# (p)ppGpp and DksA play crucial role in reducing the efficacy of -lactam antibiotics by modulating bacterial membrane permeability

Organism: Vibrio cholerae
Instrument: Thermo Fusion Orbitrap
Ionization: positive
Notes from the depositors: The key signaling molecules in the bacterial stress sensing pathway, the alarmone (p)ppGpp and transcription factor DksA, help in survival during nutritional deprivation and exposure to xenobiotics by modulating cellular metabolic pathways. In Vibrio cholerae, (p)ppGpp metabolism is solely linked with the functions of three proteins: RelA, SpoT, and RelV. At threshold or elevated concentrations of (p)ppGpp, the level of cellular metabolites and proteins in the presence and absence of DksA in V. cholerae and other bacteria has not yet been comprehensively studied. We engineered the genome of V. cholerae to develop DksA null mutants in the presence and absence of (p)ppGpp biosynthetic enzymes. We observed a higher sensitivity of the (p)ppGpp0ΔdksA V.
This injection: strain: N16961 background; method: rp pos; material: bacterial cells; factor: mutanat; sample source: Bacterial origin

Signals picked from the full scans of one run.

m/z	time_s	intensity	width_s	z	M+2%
129.0659	150	4.5e3	67	-	-
394.3469	150	4.3e3	16	-	-
397.0490	150	3.9e3	12	-	-
325.0174	151	1.4e4	18	-	-
334.9729	151	7.7e3	16	-	-
119.0492	151	7.3e3	9	-	-
223.1598	151	5.3e3	9	-	-
359.3157	151	4.9e3	28	-	-
114.0317	151	4.9e3	9	-	-
755.1848	151	4.3e3	9	-	-
246.1449	153	2.0e4	11	-	-
119.0704	153	4.2e3	43	-	-
236.2091	153	3.3e3	19	-	-
406.3529	155	2.5e4	7	1	-
154.0839	155	1.3e4	11	-	-
159.1380	155	1.1e4	198	-	-
125.0026	155	8.8e3	110	-	-
71.0493	155	7.8e3	163	-	-
225.1838	155	6.5e3	143	-	-
203.1642	155	4.1e3	21	-	-
535.1884	157	3.0e4	21	1	-
257.2475	157	2.3e4	184	-	-
194.1176	157	1.4e4	78	-	-
166.0944	157	6.6e3	179	-	-
227.1643	157	3.4e3	16	-	-
86.9929	158	1.4e4	53	-	-
143.1180	158	1.4e4	11	-	-
151.0754	158	1.2e4	120	-	-
229.2162	158	1.1e4	159	-	-
227.2370	158	1.0e4	193	-	-
74.0683	158	6.6e3	41	-	-
88.0394	158	3.3e3	14	-	-
105.0034	160	2.3e4	131	-	-
145.1224	160	2.2e4	177	-	-
85.0649	160	1.6e4	227	-	-
463.1309	160	1.5e4	195	-	-
299.2945	160	8.3e3	149	-	-
183.1014	160	8.1e3	25	-	-
79.0544	160	7.3e3	94	-	-
279.1010	160	6.2e3	11	-	-
226.1591	160	4.6e3	18	-	-
187.1693	160	4.5e3	25	-	-
617.1962	160	3.3e3	7	-	-
224.0633	162	3.1e4	184	-	-
260.1969	162	9.4e3	11	-	-
274.1762	162	4.9e3	9	-	-
160.0968	162	2.8e3	11	-	-
462.1467	164	4.3e4	397	-	-
217.2162	164	2.9e4	152	-	-
390.1109	164	1.7e4	158	-	-
177.9560	164	1.5e4	142	-	-
130.9652	164	1.5e4	14	-	-
167.1067	164	1.2e4	161	-	-
213.2213	164	8.7e3	197	-	-
193.1221	164	6.1e3	28	-	-
449.1216	164	5.7e3	25	-	-
175.1482	164	4.8e3	67	-	-
206.0668	164	3.4e3	7	-	-
257.2112	164	3.2e3	12	-	-
219.1340	166	4.4e4	9	-	-
300.0613	166	6.1e3	135	-	-
464.1307	166	4.4e3	74	-	-
282.2792	166	3.3e3	16	-	-
101.0962	167	2.3e4	184	-	-
197.1900	167	8.9e3	168	-	-
107.0492	167	7.2e3	78	-	-
288.1555	167	5.5e3	14	-	-
115.0389	167	5.5e3	18	-	-
241.1799	167	4.2e3	21	-	-
251.2007	167	3.7e3	19	-	-
406.3529	169	4.3e4	11	1	-
165.0910	169	4.2e4	11	-	-
154.0839	169	3.5e4	9	-	-
392.3372	169	2.8e4	11	1	-
205.1951	169	2.1e4	337	-	-
133.1001	169	1.5e4	18	-	-
418.3165	169	1.5e4	11	-	-
364.2693	169	1.4e4	7	-	-
247.1289	169	1.3e4	11	-	-
255.2683	169	1.1e4	143	-	-
239.0950	169	7.7e3	172	-	-
348.3110	169	7.2e3	9	-	-
213.1234	169	6.1e3	48	-	-
229.1184	169	5.9e3	7	-	-
260.1606	169	5.4e3	7	-	-
299.1004	169	5.0e3	11	-	-
211.1329	169	4.0e3	11	-	-
189.1122	169	3.5e3	19	-	-
298.0861	171	9.0e3	53	-	-
576.2151	171	6.5e3	9	-	-
308.0860	171	6.1e3	23	-	-
106.0042	171	4.9e3	41	-	-
179.1067	171	4.7e3	39	-	-
153.0545	171	3.9e3	28	-	-
442.3012	171	3.8e3	35	-	-
404.1272	171	3.6e3	18	-	-
285.2789	173	1.5e4	133	-	-
299.0793	173	1.5e4	193	-	-
233.1496	173	1.2e4	11	-	-
125.1326	173	7.7e3	186	-	-
225.0430	173	7.2e3	105	-	-
301.1144	173	5.5e3	9	-	-
237.1844	173	4.6e3	12	-	-
280.0968	173	3.9e3	19	-	-
176.9845	173	3.2e3	19	-	-
417.6958	173	3.1e3	7	-	-
106.9633	173	3.0e3	19	-	-
184.9693	174	8.6e3	28	-	-
201.1849	174	5.2e3	50	-	-
118.0686	174	4.9e3	57	-	-
253.2526	174	4.9e3	85	-	-
147.0139	174	3.3e3	18	-	-
175.1113	174	3.3e3	12	-	-
225.0605	176	2.4e4	151	-	-
134.9869	176	1.3e4	124	-	-
75.0806	176	6.5e3	147	-	-
373.0806	176	6.0e3	9	-	-
193.1219	176	5.9e3	27	-	-
323.0640	176	3.7e3	9	-	-
71.0857	178	3.7e4	193	-	-
148.9758	178	3.3e4	43	-	-
230.1863	178	1.6e4	18	-	-
157.0472	178	9.8e3	9	-	-
163.0182	178	6.3e3	57	-	-
93.0128	178	5.2e3	177	-	-
191.1794	178	5.0e3	9	-	-
199.1329	178	4.9e3	120	-	-
86.1047	178	4.8e3	67	-	-
90.0632	178	3.6e3	51	-	-
255.2319	180	4.0e4	526	-	-
79.0214	180	3.8e4	11	-	-
281.0744	180	1.7e4	16	-	-
164.9481	180	6.1e3	122	-	-
223.1603	180	6.1e3	32	-	-
131.0704	180	5.9e3	142	-	-
100.0758	180	5.8e3	25	-	-
103.0391	180	4.6e3	37	-	-
112.0839	180	4.1e3	48	-	-
241.2050	180	3.8e3	12	-	-
118.0945	180	3.5e3	37	-	-
130.9652	182	1.6e4	12	-	-
235.2462	182	7.4e3	140	-	-
384.1879	182	6.7e3	19	-	-
189.0006	182	5.3e3	64	-	-
203.0349	182	4.7e3	19	-	-
239.1490	182	4.7e3	46	-	-
279.2724	182	4.1e3	46	-	-
107.0010	182	4.0e3	19	-	-
233.1900	182	3.3e3	19	-	-
206.0668	182	2.6e3	19	-	-
141.1639	183	3.0e4	151	-	-
135.0805	183	1.9e4	193	-	-
171.1744	183	1.1e4	152	-	-
375.1876	183	7.3e3	12	-	-
163.1482	183	6.7e3	115	-	-
135.9454	183	6.5e3	108	-	-
137.0598	183	6.5e3	83	-	-
359.3156	183	5.7e3	44	-	-
237.1848	183	5.4e3	12	-	-
187.0965	183	4.6e3	37	-	-
139.1393	183	4.5e3	58	-	-
194.1621	183	3.8e3	9	-	-
229.1799	183	3.8e3	14	-	-
161.9814	183	3.8e3	12	-	-
637.1174	183	3.3e3	9	-	-
111.0554	183	3.3e3	14	-	-
250.2013	183	3.2e3	27	-	-
207.1743	185	2.8e4	30	-	-
141.1275	185	2.7e4	262	-	-
308.0812	185	2.5e4	11	-	-
120.9809	185	2.2e4	122	-	-
635.1414	185	1.3e4	14	-	-
265.0853	185	1.2e4	9	-	-
657.1236	185	6.7e3	11	-	-
177.9924	185	5.2e3	55	-	-
308.5830	185	3.9e3	18	-	-
95.0493	185	3.4e3	18	-	-
142.9386	185	3.1e3	19	-	-
133.1013	187	1.1e4	103	-	-
181.1587	187	1.0e4	388	-	-
110.1046	187	7.2e3	177	-	-
236.2091	187	4.8e3	37	-	-
252.1888	187	4.0e3	34	-	-
205.1223	187	3.4e3	18	-	-
711.1264	187	3.2e3	9	-	-
79.0214	189	3.7e4	11	-	-
298.0820	189	2.1e4	188	-	-
157.1587	189	1.6e4	193	-	-
281.0512	189	1.1e4	184	-	-
313.1143	189	1.1e4	32	-	-
130.0863	189	5.5e3	80	-	-
431.0682	189	5.2e3	71	-	-
166.9864	189	4.2e3	74	-	-
255.1955	189	4.1e3	39	-	-
143.9969	189	4.1e3	18	-	-
95.0857	190	3.8e4	293	-	-
113.0962	190	2.5e4	218	-	-
120.9809	190	2.1e4	30	-	-
97.0649	190	1.6e4	293	-	-
220.0638	190	1.5e4	11	-	-
